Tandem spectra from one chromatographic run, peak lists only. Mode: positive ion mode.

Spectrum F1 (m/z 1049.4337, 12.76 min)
Product m/z	226.9520	362.9220	430.9079	294.9384	298.9695	196.9863	411.1804	917.6308	363.9191	175.1357
norm. int.	100	38	29	25	13	9	7	6	6	5

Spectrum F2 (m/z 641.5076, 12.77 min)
Product m/z	641.5055	193.0791	359.2597	283.2605	253.1023	351.1770	295.1466	361.2567	165.0557	127.1094	137.0553	402.2628	441.2932	151.0376	141.1118	340.3076	409.2132	311.0813	238.1107	164.0872	265.2500	411.1553
norm. int.	100	12	11	9	8	8	8	8	7	7	7	7	6	6	6	6	6	6	6	5	5	5

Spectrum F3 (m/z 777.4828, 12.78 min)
Product m/z	641.5051	642.5068	643.5099	158.9657	230.1494	365.1625	172.9785	359.2439	199.0971	652.5587	201.0528	339.1698	535.3516	253.0991	198.9957	581.4789	410.2171	439.1165	223.0972	301.1630	194.0845	319.1379	508.3476	133.0998	215.0839	407.2026	184.1294
norm. int.	100	49	12	4	4	4	4	3	3	3	3	3	3	3	3	3	3	3	3	3	3	2	2	2	2	2	2

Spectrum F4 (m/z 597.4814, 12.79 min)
Product m/z	597.4761	195.1004	179.0660	123.0436	158.9592	350.1602	259.1282	86.0928	281.1551	425.2463	181.0855	219.1010	505.4160	187.1474	217.0082	251.0860	191.1560	372.9303	170.0943	147.1234	221.1057	249.1467	369.0971	247.0833	325.2202
norm. int.	100	6	6	5	5	4	3	3	3	3	3	3	3	3	3	3	3	3	3	3	3	3	3	3	3

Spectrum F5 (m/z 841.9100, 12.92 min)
Product m/z	226.9483	430.9067	90.9795	158.9640	362.9158	335.0812	421.2823	244.1576	451.0408	681.4257	503.3468	702.8301	268.0573	487.3095	839.8097	133.0893	270.9713	310.2078	409.2121	177.0079	115.0782	415.2647	683.6271	732.8807	177.1151
norm. int.	100	23	11	11	8	7	6	6	6	6	6	6	6	6	6	5	5	5	5	5	5	5	5	5	5

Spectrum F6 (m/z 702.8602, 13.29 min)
Product m/z	226.9512	362.9254	158.9656	430.9105	294.9385	90.9812	227.9541	200.9533
norm. int.	100	19	13	9	8	3	3	2

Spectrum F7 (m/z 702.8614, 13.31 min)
Product m/z	226.9514	362.9233	158.9678	430.9104	294.9346	227.9588	431.9181	200.9509	228.9569
norm. int.	100	17	10	6	6	6	3	3	2

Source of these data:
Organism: Mus musculus
Acquired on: maXis 4G
Sample: material: feces; treatment: vehicle; time: time point 3; extract: methanol-water (7:3)
Dataset: Bile acids gavage experiment
Accession: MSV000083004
